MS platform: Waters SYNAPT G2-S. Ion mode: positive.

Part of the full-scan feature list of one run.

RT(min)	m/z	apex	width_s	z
10.88	193.119	2.1e3	12	-
10.88	145.095	2.0e3	8	-
10.88	121.095	2.0e3	8	-
10.88	477.263	2.0e3	6	1
10.88	163.143	2.0e3	12	-
10.88	491.261	1.9e3	6	-
10.88	177.123	1.9e3	8	-
10.88	105.063	1.8e3	8	-
10.88	553.180	1.8e3	9	-
10.88	81.063	1.8e3	8	-
10.88	131.079	1.7e3	6	-
10.88	431.218	1.6e3	9	-
10.88	173.128	1.6e3	8	-
10.88	474.243	1.6e3	6	-
10.88	410.197	1.5e3	15	-
10.88	258.229	1.5e3	6	-
10.88	107.079	1.4e3	17	-
10.88	446.231	1.3e3	6	-
10.88	109.095	1.3e3	8	-
10.88	257.188	1.2e3	12	-
10.88	163.106	1.2e3	15	-
10.88	93.063	1.2e3	8	-
10.88	230.196	1.1e3	13	-
10.88	537.204	1.1e3	13	-
10.88	128.056	1.0e3	8	-
10.88	203.139	1.0e3	13	-
10.88	225.163	9.9e2	11	-
10.88	236.167	9.8e2	8	-
10.88	177.159	9.8e2	17	-
10.88	233.151	9.7e2	12	-
10.95	285.094	2.2e3	11	-
10.95	293.210	2.0e3	9	-
10.95	337.238	2.0e3	13	-
10.95	191.176	1.5e3	11	-
10.95	280.098	9.7e2	21	-
11.00	186.181	3.0e3	15	-
11.03	339.271	6.3e4	9	1
11.03	415.289	5.8e4	11	1
11.03	321.260	2.5e4	9	1
11.03	357.361	2.2e4	7	-
11.03	337.108	1.5e4	9	-
11.03	215.176	1.0e4	9	1
11.03	149.054	9.5e3	9	-
11.03	431.260	9.1e3	9	-
11.03	261.184	7.2e3	9	-
11.03	221.151	7.0e3	9	-
11.03	490.258	5.2e3	9	-
11.03	229.192	4.8e3	9	-
11.03	823.573	4.6e3	9	1
11.03	840.549	4.2e3	11	-
11.03	500.272	4.0e3	9	1
11.03	235.167	3.4e3	9	-
11.03	785.624	3.3e3	13	-
11.03	263.199	2.7e3	11	1
11.03	211.144	2.5e3	9	-
11.03	118.059	2.4e3	17	-
11.03	105.027	2.4e3	9	-
11.03	437.272	2.4e3	9	1
11.03	429.202	2.3e3	15	-
11.03	249.183	2.2e3	17	1
11.03	159.111	2.2e3	9	-
11.03	473.251	2.2e3	13	-
11.03	229.155	2.2e3	11	-
11.03	413.206	2.2e3	9	-
11.03	207.118	2.2e3	9	-
11.03	173.128	2.1e3	9	-
11.03	470.247	2.1e3	15	-
11.03	187.144	1.9e3	9	-
11.03	227.632	1.8e3	13	2
11.03	227.613	1.7e3	7	-
11.03	435.209	1.6e3	13	-
11.03	95.079	1.5e3	9	-
11.03	218.627	1.5e3	9	-
11.03	198.113	1.5e3	9	-
11.03	241.193	1.5e3	11	-
11.03	185.128	1.4e3	15	-
11.03	209.150	1.3e3	9	-
11.03	287.201	1.3e3	17	-
11.03	395.212	1.2e3	9	-
11.03	199.145	1.2e3	9	-
11.03	155.081	1.1e3	15	-
11.03	488.244	1.1e3	11	-
11.03	413.275	1.1e3	19	-
11.03	315.233	1.1e3	7	-
11.03	243.172	1.1e3	15	-
11.03	341.199	1.1e3	9	-
11.03	169.096	9.9e2	15	-
11.07	332.334	2.1e3	8	-
11.07	839.539	1.7e3	13	-
11.07	453.241	1.3e3	15	-
11.07	226.613	1.2e3	15	-
11.07	325.214	1.2e3	26	-
11.07	576.319	1.2e3	6	-
11.07	357.242	1.1e3	11	-
11.17	839.324	1.3e4	9	1
11.17	823.349	1.2e4	9	1
11.17	818.393	5.0e3	9	1
11.17	314.342	2.2e3	7	-
11.22	402.364	1.0e4	7	-
11.22	332.334	9.4e3	7	1
11.22	430.897	5.4e3	11	-
11.22	354.289	1.7e3	11	1
11.25	400.348	8.2e3	6	1
11.25	322.182	1.4e3	11	-
11.25	283.263	1.2e3	16	-
11.32	149.017	2.2e3	9	-
11.32	251.163	1.5e3	8	-
11.35	284.332	3.0e3	9	-
11.35	372.353	2.9e3	7	1
11.44	326.381	7.5e3	7	-
11.47	299.220	1.1e3	12	-
11.49	327.081	1.9e4	7	-
11.49	349.062	2.2e3	7	-
11.49	239.089	1.1e3	28	-
11.49	243.883	9.7e2	119	-
11.52	358.373	1.1e3	5	1
11.55	105.027	1.1e3	6	-
11.57	357.174	1.6e3	62	-
11.60	285.095	1.9e3	13	-
11.64	289.154	5.7e3	8	-
11.64	267.171	2.9e3	7	-
11.67	235.167	8.7e3	8	-
11.67	98.977	4.6e3	9	-
11.67	284.295	9.7e2	28	-
11.71	161.091	8.0e3	8	-
11.71	249.183	4.8e3	10	-
11.71	133.058	2.2e3	10	-
11.71	177.122	1.5e3	8	-
11.71	176.115	1.5e3	12	-
11.71	360.368	1.5e3	6	-
11.74	430.397	7.1e3	6	1
11.74	275.111	3.7e3	8	-
11.74	209.150	2.5e3	8	-
11.74	241.214	1.6e3	8	-
11.74	565.370	1.4e3	13	2
11.74	263.197	9.7e2	22	-
11.77	283.079	3.3e3	9	-
11.77	521.341	1.9e3	9	-
11.77	543.354	1.8e3	9	-
11.77	397.169	1.5e3	53	-
11.77	105.063	1.2e3	17	-
11.80	457.299	2.5e3	9	1
11.80	479.282	2.2e3	13	1
11.80	499.328	1.9e3	9	-
11.80	495.257	1.4e3	13	-
11.80	297.219	1.3e3	9	-
11.80	477.312	1.3e3	9	-
11.80	371.191	9.8e2	55	1
11.86	892.581	4.5e3	9	1
11.86	577.221	3.1e3	7	-
11.86	561.246	2.7e3	9	-
11.86	936.609	2.1e3	9	-
11.86	400.384	1.4e3	17	-
11.89	365.141	3.7e4	9	1
11.89	381.115	8.9e3	9	1
11.89	848.551	6.9e3	9	1
11.89	325.214	4.2e3	11	1
11.89	163.070	4.0e3	11	-
11.89	105.027	3.3e3	11	-
11.89	118.059	9.8e2	19	-
11.92	804.523	6.0e3	8	1
11.92	978.432	1.0e3	8	-
11.96	760.493	2.9e3	10	1
11.96	467.238	1.9e3	11	1
11.96	962.461	1.1e3	13	-
11.96	277.179	1.1e3	17	-
11.99	399.257	3.4e4	9	1
11.99	505.196	1.7e4	9	1
11.99	421.241	1.5e4	11	1
11.99	489.222	1.4e4	9	1
11.99	395.212	1.3e4	9	1
11.99	437.215	8.2e3	7	1
11.99	299.162	6.6e3	9	-
11.99	484.266	5.1e3	9	-
11.99	225.110	2.1e3	9	-
12.02	335.128	9.4e4	9	1
12.02	351.103	3.7e4	9	1
12.02	149.018	1.6e4	7	1
12.02	444.341	3.5e3	7	-
12.02	313.236	3.1e3	9	-
12.02	383.284	2.9e3	7	-
12.02	427.314	2.8e3	7	-
12.02	405.268	2.8e3	7	-
12.02	91.047	2.6e3	9	-
12.02	271.154	2.4e3	7	-
12.02	329.211	1.6e3	7	-
12.02	449.297	1.6e3	7	-
12.02	269.209	1.5e3	9	-
12.02	532.402	1.3e3	7	-
12.02	493.325	9.6e2	13	-
12.08	377.214	1.7e3	11	-
12.08	219.171	1.5e3	13	-
12.18	301.142	3.0e4	9	1
12.18	149.018	1.2e4	9	1
12.18	317.117	3.3e3	9	-
12.18	277.214	1.3e3	22	-
12.21	273.184	6.9e3	9	1
12.21	474.262	4.4e3	7	-
12.21	249.183	3.2e3	9	-
12.21	163.034	2.5e3	9	-
12.21	149.127	2.2e3	13	-
12.21	263.200	2.1e3	11	-
12.21	135.111	2.0e3	9	-
12.21	163.143	1.4e3	11	-
12.21	839.324	1.4e3	88	1
12.21	209.150	1.4e3	9	-
12.21	121.095	1.3e3	11	-
12.21	177.159	1.3e3	9	-
12.21	175.143	1.2e3	11	-
12.21	255.172	1.1e3	11	-
12.21	217.192	1.1e3	18	-
12.21	203.176	9.6e2	13	-
12.27	453.794	1.3e3	13	-
12.30	191.139	1.2e3	56	-
12.32	746.558	2.7e3	13	1
12.35	658.497	7.5e3	6	1
12.35	702.526	4.8e3	7	1
12.39	575.120	1.2e4	9	1
12.39	614.468	9.6e3	9	1
12.39	592.147	7.3e3	9	1
12.39	613.077	6.1e3	9	1
12.39	597.103	6.1e3	9	1
12.39	620.180	1.3e3	7	-
12.39	635.397	1.1e3	9	-
12.42	570.438	9.1e3	9	1
12.42	810.590	1.3e3	9	-
12.48	526.409	4.6e3	9	-
12.48	227.198	3.4e3	13	-
12.48	482.381	2.7e3	11	1
12.48	722.534	2.3e3	9	-
12.48	766.561	2.0e3	9	1
12.51	634.475	2.3e3	11	1
12.51	678.502	1.7e3	9	-
12.51	465.353	1.1e3	7	-
12.51	668.643	9.7e2	31	1
12.54	590.444	2.8e3	8	1
12.54	228.230	1.7e3	10	-
12.58	368.429	4.4e3	8	1
12.58	283.224	4.2e3	8	-
12.58	546.415	2.6e3	8	1
12.58	327.254	1.9e3	15	-
12.58	343.227	1.1e3	13	-
12.61	502.387	2.3e3	9	1
12.61	117.064	2.2e3	9	-
12.61	270.278	1.9e3	9	-
12.61	313.216	1.5e3	39	-
12.61	441.330	1.2e3	11	-
12.61	458.357	9.7e2	9	-
12.64	331.227	3.3e3	9	-
12.64	313.214	2.2e3	26	-
12.64	375.255	1.5e3	9	-
12.70	708.589	1.6e3	26	1
12.70	280.096	1.1e3	26	-
12.75	638.630	1.6e3	28	-
12.79	309.206	8.1e3	8	-
12.82	395.213	1.4e3	51	-
12.82	115.958	1.2e3	70	-
12.85	141.978	2.7e3	62	-
12.91	90.500	1.1e3	28	-
12.94	297.241	5.0e3	17	1
12.94	341.269	2.2e3	17	-
12.94	99.506	1.2e3	53	-
12.98	251.045	4.6e3	13	-
12.98	100.950	3.8e3	74	-
12.98	155.124	1.9e3	119	-
12.98	124.958	1.8e3	61	-
12.98	228.230	1.8e3	10	-
13.01	99.962	1.4e3	47	-
13.01	600.484	1.2e3	11	-
13.01	672.550	9.7e2	13	-
13.04	556.459	1.3e3	9	-
13.08	98.955	9.4e3	81	-
13.08	468.399	3.6e3	7	-
13.13	363.315	6.8e3	9	1
13.13	341.270	4.5e3	9	1
13.13	151.092	4.3e3	85	-
13.13	385.299	2.8e3	7	-
13.13	357.244	2.7e3	9	-
13.13	144.976	1.2e3	124	-
13.20	143.953	1.4e3	50	-
13.23	139.982	6.6e3	78	1
13.23	884.707	1.8e3	15	1
13.23	103.949	1.5e3	118	-
13.23	442.311	1.2e3	32	-
13.23	122.958	1.1e3	49	-
13.27	269.099	1.7e5	9	1
13.27	241.066	5.0e3	11	-
13.27	184.030	1.8e3	11	-
13.30	137.076	1.5e3	80	-
13.36	141.953	1.2e3	63	-
13.39	730.593	9.8e2	17	-
13.42	311.257	7.7e3	11	1
13.42	110.065	4.0e3	111	-
13.42	896.501	3.4e3	6	-
13.42	917.434	3.0e3	8	1
13.42	901.461	2.7e3	9	1
13.42	355.286	2.1e3	11	-
13.42	327.232	1.8e3	15	-
13.42	664.559	1.2e3	21	1
13.42	371.261	1.2e3	13	-
13.42	568.494	1.0e3	13	-
13.46	114.096	1.0e3	93	-
13.49	97.962	2.1e3	82	-
13.49	109.069	1.6e3	86	-
13.49	167.124	1.3e3	40	-
13.49	179.124	1.3e3	77	-
13.49	663.478	1.3e3	76	-
13.49	194.136	1.2e3	50	-
13.55	111.085	4.9e3	98	-
13.55	112.080	4.2e3	93	-
13.55	122.065	3.7e3	91	-
13.55	163.093	3.3e3	27	1
13.55	136.081	3.1e3	83	-
13.55	192.120	2.8e3	83	-
13.55	138.097	2.7e3	82	-
13.55	126.096	2.6e3	92	-
13.55	165.108	2.3e3	97	-
13.55	134.065	2.1e3	34	-
13.55	152.113	1.8e3	9	-
13.55	176.088	1.6e3	57	-
13.55	190.105	1.6e3	74	-
13.55	148.081	1.5e3	87	-
13.55	178.104	1.4e3	91	-
13.55	161.077	1.3e3	57	-
13.55	181.104	1.3e3	50	-
13.55	188.089	1.2e3	19	-
13.55	135.061	1.1e3	19	-
13.55	139.091	1.1e3	13	-
13.55	206.136	1.1e3	13	-
13.55	97.069	1.1e3	89	-
13.55	125.076	9.9e2	86	-
13.58	256.262	2.4e3	9	-
13.61	99.962	1.3e3	46	-
13.65	124.081	4.2e3	109	1
13.65	441.306	3.3e3	78	-
13.65	340.324	1.1e3	8	-
13.65	536.181	1.0e3	25	-
13.68	270.278	1.3e4	7	1
13.68	840.676	3.3e3	17	1
13.71	640.610	3.4e3	11	1
13.71	282.280	2.7e3	9	-
13.77	550.644	8.3e3	15	1
13.77	175.093	2.2e3	76	-
13.77	177.109	1.4e3	113	-
13.77	139.092	1.0e3	31	-
13.80	610.595	2.2e3	15	1
13.84	202.105	1.2e3	81	-
13.90	413.273	8.1e3	11	1
13.90	429.248	4.7e3	11	1
13.90	409.279	2.7e3	11	1
13.90	163.093	2.4e3	39	-
13.90	494.579	1.5e3	9	-
13.90	149.018	1.4e3	11	-
13.94	393.303	8.3e3	9	1
13.94	153.108	3.8e3	100	-
13.94	204.121	1.1e3	76	-
13.99	149.077	2.5e3	109	-
13.99	174.085	1.4e3	61	-
13.99	180.119	1.3e3	27	-
14.03	796.645	4.4e3	13	1
14.03	150.097	1.9e3	100	-
14.03	441.329	9.7e2	15	-
14.09	280.097	1.4e3	130	-
14.16	666.662	1.5e3	15	1
14.24	931.799	1.5e3	52	1
14.24	720.549	1.2e3	20	-
14.24	761.601	1.1e3	43	-
14.24	635.509	1.0e3	33	2
14.24	140.112	9.6e2	85	-
14.27	457.281	2.8e3	25	1
14.27	948.776	1.4e3	35	-
14.27	182.186	1.1e3	90	1
14.29	691.514	1.1e3	65	1
14.31	505.196	2.2e3	25	-
14.31	839.324	1.8e3	60	-
14.31	747.587	1.1e3	18	1
14.34	522.611	3.1e3	15	1
14.34	391.348	2.7e3	7	-
14.34	733.565	2.0e3	23	1
14.34	705.531	1.9e3	39	-
14.34	473.314	1.2e3	7	-
14.37	719.549	2.7e3	31	1
14.37	947.773	1.9e3	43	-
14.44	752.616	3.0e3	15	1
14.55	338.345	5.8e3	10	1
14.55	99.962	3.3e3	11	-
14.55	143.953	1.9e3	11	-
14.55	101.958	1.5e3	7	-
14.58	98.955	2.9e4	9	-
14.58	139.982	2.0e4	9	1
14.58	100.950	1.0e4	9	1
14.58	124.958	4.8e3	9	-
14.58	115.957	2.7e3	11	-
14.58	90.500	2.2e3	9	-
14.58	165.986	2.1e3	9	-
14.58	140.989	2.1e3	11	-
14.58	99.505	1.5e3	11	-
14.58	126.954	1.4e3	11	-
14.58	248.861	1.4e3	7	-
14.58	78.992	1.1e3	7	-
14.58	117.953	1.1e3	11	-
14.58	145.948	9.9e2	11	-
14.64	453.794	1.5e4	9	-
14.64	84.953	1.4e4	7	-
14.64	125.980	2.8e3	7	-
14.64	230.887	2.7e3	7	-
14.64	122.958	1.2e3	21	-
14.67	184.881	1.8e3	9	-
14.87	142.971	1.3e3	11	-
14.89	101.943	1.5e3	11	-
